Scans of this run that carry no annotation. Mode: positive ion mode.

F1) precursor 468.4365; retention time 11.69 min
peak 105.0674 383,
peak 110.0584 254,
peak 136.0786 283,
peak 144.0785 373,
peak 148.1094 274,
peak 156.0836 463,
peak 157.1063 477,
peak 161.1144 269,
peak 172.1125 597,
peak 202.1285 313,
peak 211.1490 348,
peak 213.1638 448,
peak 309.1604 254,
peak 391.1892 254,
peak 411.2586 254,
peak 465.2551 289,
peak 465.3213 289,
peak 466.5288 1000

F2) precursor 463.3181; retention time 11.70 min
peak 123.0393 464,
peak 138.9963 500,
peak 141.0807 437,
peak 169.0827 437,
peak 194.0771 429,
peak 235.0879 446,
peak 235.2100 411,
peak 309.1588 420,
peak 350.2611 464,
peak 363.1656 437,
peak 373.2789 437,
peak 393.2094 446,
peak 401.3340 678,
peak 460.3552 741,
peak 461.2163 482,
peak 461.2826 625,
peak 461.2916 598,
peak 461.3537 1000

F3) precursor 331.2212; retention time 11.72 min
peak 110.0356 750,
peak 119.0834 800,
peak 153.0874 733,
peak 165.0544 634,
peak 185.1154 784,
peak 191.1610 1000,
peak 193.0839 700,
peak 205.0397 550,
peak 211.0887 600,
peak 217.0320 733,
peak 240.2710 567,
peak 255.1458 567,
peak 262.1461 667,
peak 273.1416 550,
peak 273.1844 567,
peak 315.1955 534,
peak 326.2916 550,
peak 329.1886 550

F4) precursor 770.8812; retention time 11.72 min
peak 108.0797 280,
peak 181.0826 95,
peak 214.1534 119,
peak 226.9487 1000,
peak 251.1210 132,
peak 279.1128 98,
peak 291.1594 104,
peak 294.9391 272,
peak 296.9925 182,
peak 362.9250 703,
peak 430.9118 601,
peak 431.9084 129,
peak 436.2437 106,
peak 702.8471 129,
peak 767.5685 117,
peak 767.6899 129,
peak 768.6413 164,
peak 768.7902 106

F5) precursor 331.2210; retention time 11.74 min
peak 120.1240 644,
peak 174.0888 509,
peak 182.0885 644,
peak 217.0586 644,
peak 233.1152 593,
peak 255.1047 441,
peak 264.1255 542,
peak 265.1001 593,
peak 265.1811 576,
peak 269.2611 678,
peak 271.1259 610,
peak 273.0959 492,
peak 275.1572 746,
peak 276.1567 492,
peak 277.1466 576,
peak 277.2427 1000,
peak 306.6711 627,
peak 329.1965 627

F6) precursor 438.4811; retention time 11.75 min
peak 117.0916 425,
peak 123.0406 380,
peak 123.1157 380,
peak 167.0679 487,
peak 179.1062 398,
peak 209.1127 416,
peak 227.1971 451,
peak 234.1801 407,
peak 269.2252 389,
peak 286.2190 380,
peak 307.1907 611,
peak 326.1661 398,
peak 361.2563 425,
peak 371.1577 1000,
peak 373.3146 380,
peak 381.2825 478,
peak 416.8066 407,
peak 436.4474 549

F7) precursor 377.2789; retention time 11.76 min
peak 135.0642 633,
peak 135.1174 519,
peak 163.0741 507,
peak 179.1066 785,
peak 183.1002 507,
peak 193.0763 582,
peak 219.0901 544,
peak 231.0570 582,
peak 235.1258 621,
peak 239.1470 507,
peak 241.0931 608,
peak 249.1104 633,
peak 261.1940 557,
peak 289.1500 595,
peak 319.1766 544,
peak 321.1682 595,
peak 375.2287 1000,
peak 375.2693 684

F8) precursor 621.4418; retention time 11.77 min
peak 103.0094 406,
peak 115.0739 382,
peak 171.1422 471,
peak 215.1310 423,
peak 216.9195 951,
peak 226.9512 415,
peak 284.2910 585,
peak 340.3364 398,
peak 415.1352 406,
peak 431.2875 398,
peak 492.5421 439,
peak 520.5794 846,
peak 618.4719 480,
peak 618.5252 536,
peak 619.3604 861,
peak 619.3953 1000,
peak 619.4558 512,
peak 619.4828 731

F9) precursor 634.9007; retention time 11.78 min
peak 121.0631 47,
peak 123.0414 76,
peak 125.0927 45,
peak 158.9629 163,
peak 159.9693 68,
peak 194.1249 49,
peak 226.9508 1000,
peak 226.9865 47,
peak 280.1366 46,
peak 294.9408 58,
peak 295.1543 48,
peak 311.3033 52,
peak 337.1616 47,
peak 362.0604 48,
peak 362.9284 103,
peak 403.3469 48,
peak 573.4198 49,
peak 633.3885 55

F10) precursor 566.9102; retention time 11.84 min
peak 158.9639 434,
peak 177.0380 66,
peak 226.9501 1000,
peak 226.9856 61,
peak 268.2983 82,
peak 283.3126 61,
peak 284.2962 108,
peak 299.1384 61,
peak 307.1468 60,
peak 497.3518 62,
peak 520.5868 66,
peak 563.3820 107,
peak 563.4272 66,
peak 563.4668 65,
peak 564.3818 133,
peak 564.5967 157,
peak 564.6459 92,
peak 565.3707 93

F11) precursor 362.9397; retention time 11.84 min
peak 129.9396 126,
peak 153.1252 115,
peak 158.9617 467,
peak 221.1074 131,
peak 226.9496 344,
peak 237.1112 136,
peak 249.1550 126,
peak 251.1287 136,
peak 259.1656 118,
peak 271.1829 118,
peak 275.1956 181,
peak 277.1417 244,
peak 305.1622 126,
peak 347.1948 123,
peak 361.1339 165,
peak 361.2014 278,
peak 361.2288 816,
peak 361.2664 1000

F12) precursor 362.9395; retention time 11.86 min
peak 90.9760 314,
peak 123.0502 233,
peak 132.9863 212,
peak 158.9620 755,
peak 193.0783 245,
peak 212.8142 180,
peak 221.1491 196,
peak 226.9542 519,
peak 227.9551 184,
peak 250.3065 208,
peak 261.0277 216,
peak 291.2362 204,
peak 293.1346 180,
peak 301.2838 220,
peak 303.1592 184,
peak 360.2635 326,
peak 361.2274 857,
peak 361.2684 1000

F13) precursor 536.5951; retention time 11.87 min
peak 123.0833 535,
peak 125.0186 677,
peak 125.1121 586,
peak 236.0981 535,
peak 249.1459 556,
peak 254.3033 616,
peak 256.2666 899,
peak 268.2996 707,
peak 282.3122 606,
peak 284.2859 819,
peak 285.2888 626,
peak 291.1445 626,
peak 291.2222 717,
peak 295.1430 566,
peak 503.2462 596,
peak 533.3304 697,
peak 534.4283 1000,
peak 534.6051 606

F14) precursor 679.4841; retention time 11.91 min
peak 164.0773 338,
peak 207.2125 389,
peak 226.9473 720,
peak 276.1711 293,
peak 341.0157 325,
peak 355.0710 421,
peak 392.2596 306,
peak 395.0357 421,
peak 439.3528 319,
peak 495.2557 395,
peak 522.6085 306,
peak 551.3274 790,
peak 552.3344 389,
peak 607.3858 1000,
peak 608.3856 363,
peak 663.4501 503,
peak 664.4435 299,
peak 677.4539 414

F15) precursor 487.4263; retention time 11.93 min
peak 123.0433 568,
peak 158.9657 1000,
peak 217.0535 659,
peak 273.1823 534,
peak 289.2455 614,
peak 303.1977 580,
peak 311.2973 534,
peak 327.1565 580,
peak 331.2553 614,
peak 349.1951 557,
peak 401.3323 659,
peak 433.4690 557,
peak 455.2638 636,
peak 469.3257 705,
peak 471.3891 591,
peak 484.4554 591,
peak 485.2928 978,
peak 485.3062 659

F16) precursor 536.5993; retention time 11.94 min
peak 163.0717 317,
peak 178.9843 273,
peak 249.0761 284,
peak 254.2816 492,
peak 255.2892 579,
peak 283.3191 273,
peak 284.2926 1000,
peak 291.1608 290,
peak 296.3356 290,
peak 301.1829 268,
peak 323.1404 301,
peak 330.1730 295,
peak 337.1607 486,
peak 495.2576 333,
peak 497.2793 366,
peak 534.3250 470,
peak 534.5793 568,
peak 534.8320 306

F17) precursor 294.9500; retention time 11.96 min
peak 49.0535 181,
peak 123.0404 254,
peak 149.1273 190,
peak 151.0585 177,
peak 158.9634 1000,
peak 158.9809 194,
peak 194.0930 194,
peak 205.1249 190,
peak 226.9511 516,
peak 227.1262 206,
peak 233.1164 169,
peak 235.1019 198,
peak 237.1021 185,
peak 237.1879 177,
peak 238.1145 202,
peak 275.1601 323,
peak 293.1727 169,
peak 293.2112 173

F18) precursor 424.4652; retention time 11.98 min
peak 126.1202 388,
peak 137.0542 414,
peak 162.0645 371,
peak 172.1673 1000,
peak 173.1691 345,
peak 175.1101 509,
peak 181.0944 397,
peak 186.0209 362,
peak 187.0322 440,
peak 211.0928 353,
peak 278.1462 353,
peak 280.1382 483,
peak 282.3144 353,
peak 283.0874 414,
peak 363.2444 440,
peak 376.1754 388,
peak 379.1499 388,
peak 422.3336 380

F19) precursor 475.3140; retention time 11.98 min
peak 172.1138 1000,
peak 182.0841 470,
peak 246.2387 379,
peak 257.1127 432,
peak 372.2444 591,
peak 389.3035 356,
peak 413.2471 356,
peak 415.3066 402,
peak 417.3457 621,
peak 429.2903 606,
peak 457.3252 485,
peak 472.4944 356,
peak 473.2527 371,
peak 473.2956 530,
peak 473.3138 439,
peak 473.3265 568,
peak 473.3690 553,
peak 473.4880 636

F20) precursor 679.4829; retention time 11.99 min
peak 96.9994 449,
peak 209.0792 449,
peak 221.0850 500,
peak 226.9549 534,
peak 233.1195 466,
peak 239.0941 500,
peak 355.0665 466,
peak 359.0434 559,
peak 362.9343 551,
peak 411.2039 483,
peak 543.2988 627,
peak 551.3370 1000,
peak 552.3212 678,
peak 607.3830 500,
peak 608.3964 500,
peak 663.4492 754,
peak 677.2657 458,
peak 677.4268 847

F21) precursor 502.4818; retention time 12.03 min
peak 122.0327 469,
peak 123.1179 469,
peak 158.9628 1000,
peak 165.1185 490,
peak 181.0721 458,
peak 182.9625 469,
peak 315.1711 458,
peak 373.2916 552,
peak 373.8302 469,
peak 403.2387 865,
peak 438.2545 552,
peak 442.3097 479,
peak 443.3484 552,
peak 445.1765 490,
peak 457.2761 573,
peak 457.3669 667,
peak 499.2687 781,
peak 500.5089 708

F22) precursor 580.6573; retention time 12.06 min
peak 106.9512 190,
peak 107.9643 180,
peak 219.1225 170,
peak 226.9488 245,
peak 242.9250 242,
peak 243.9364 359,
peak 254.2840 1000,
peak 256.2895 173,
peak 282.3137 484,
peak 324.3542 212,
peak 360.2567 170,
peak 367.1994 167,
peak 397.2218 225,
peak 492.5605 343,
peak 577.3961 209,
peak 577.4496 206,
peak 578.3420 193,
peak 578.3767 317

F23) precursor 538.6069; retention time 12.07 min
peak 152.0972 374,
peak 200.9514 354,
peak 226.9642 333,
peak 254.2810 680,
peak 259.2838 333,
peak 263.1310 340,
peak 282.3144 626,
peak 284.2997 463,
peak 310.3603 361,
peak 312.2918 408,
peak 348.1952 347,
peak 351.2175 354,
peak 493.5483 469,
peak 495.2621 428,
peak 521.6392 340,
peak 535.2922 497,
peak 536.5710 633,
peak 538.6038 1000

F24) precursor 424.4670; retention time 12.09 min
peak 135.1198 165,
peak 151.1438 175,
peak 169.1509 182,
peak 172.1679 1000,
peak 173.1674 186,
peak 174.1759 179,
peak 177.0853 168,
peak 200.2014 407,
peak 201.1969 235,
peak 214.8859 175,
peak 215.0960 175,
peak 219.0195 158,
peak 224.0913 172,
peak 228.2249 161,
peak 251.1440 179,
peak 259.1004 165,
peak 289.1425 161,
peak 351.1837 161

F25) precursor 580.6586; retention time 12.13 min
peak 108.0765 185,
peak 158.9156 158,
peak 166.0648 205,
peak 242.2888 199,
peak 242.9290 192,
peak 254.2861 387,
peak 256.2619 253,
peak 282.3159 1000,
peak 283.3260 205,
peak 319.0581 216,
peak 347.1465 171,
peak 488.3026 185,
peak 492.3926 158,
peak 492.5461 373,
peak 493.5528 233,
peak 563.5958 195,
peak 577.3510 164,
peak 578.6407 192

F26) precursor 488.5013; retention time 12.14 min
peak 93.0686 481,
peak 100.0457 509,
peak 107.0896 528,
peak 151.1516 481,
peak 177.1733 454,
peak 179.1019 796,
peak 217.0482 444,
peak 219.0614 528,
peak 240.2757 713,
peak 275.1716 463,
peak 280.2995 620,
peak 294.3153 463,
peak 296.2918 1000,
peak 327.2257 528,
peak 341.2084 593,
peak 375.3463 454,
peak 485.2839 769,
peak 486.4140 898

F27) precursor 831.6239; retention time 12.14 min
peak 123.1120 215,
peak 158.9627 401,
peak 221.2231 228,
peak 226.9500 616,
peak 227.9569 276,
peak 243.1784 246,
peak 270.9900 246,
peak 279.1998 211,
peak 352.9038 341,
peak 355.2210 259,
peak 430.9062 319,
peak 522.6001 1000,
peak 523.5979 272,
peak 621.2828 272,
peak 827.6932 336,
peak 828.6331 233,
peak 828.7443 276,
peak 829.6130 220

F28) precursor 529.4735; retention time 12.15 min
peak 136.1146 190,
peak 158.9652 331,
peak 193.0781 211,
peak 226.9472 437,
peak 268.3001 349,
peak 303.1696 194,
peak 315.1836 176,
peak 321.2407 197,
peak 329.1693 180,
peak 352.3180 349,
peak 354.3266 222,
peak 447.3329 201,
peak 498.2790 194,
peak 527.3001 187,
peak 527.4022 345,
peak 527.4379 190,
peak 527.4749 264,
peak 529.4739 1000

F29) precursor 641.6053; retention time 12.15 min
peak 122.0653 343,
peak 158.9655 832,
peak 218.9209 356,
peak 226.9492 601,
peak 243.9332 378,
peak 282.3180 356,
peak 301.1629 322,
peak 342.8759 329,
peak 371.1616 364,
peak 375.2460 350,
peak 385.2712 1000,
peak 520.5776 343,
peak 540.4083 322,
peak 626.2787 371,
peak 639.4083 811,
peak 639.4624 434,
peak 639.5170 378,
peak 639.5569 566

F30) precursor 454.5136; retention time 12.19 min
peak 123.0392 399,
peak 137.0614 301,
peak 137.0917 325,
peak 223.0998 338,
peak 226.2531 1000,
peak 230.2490 436,
peak 254.2883 405,
peak 255.2876 356,
peak 256.3031 307,
peak 258.2809 399,
peak 259.2815 497,
peak 265.1402 319,
peak 385.1530 319,
peak 387.1057 325,
peak 421.3688 387,
peak 437.4930 429,
peak 452.3947 399,
peak 452.4820 528

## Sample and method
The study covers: Acropora, Porites
Mass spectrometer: maXis
Setting: Vostok island
Extract: 70% methanol
Method: maXis qTOF positive mode
Material: coral or algae tissue disc
Transect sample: B
Dataset: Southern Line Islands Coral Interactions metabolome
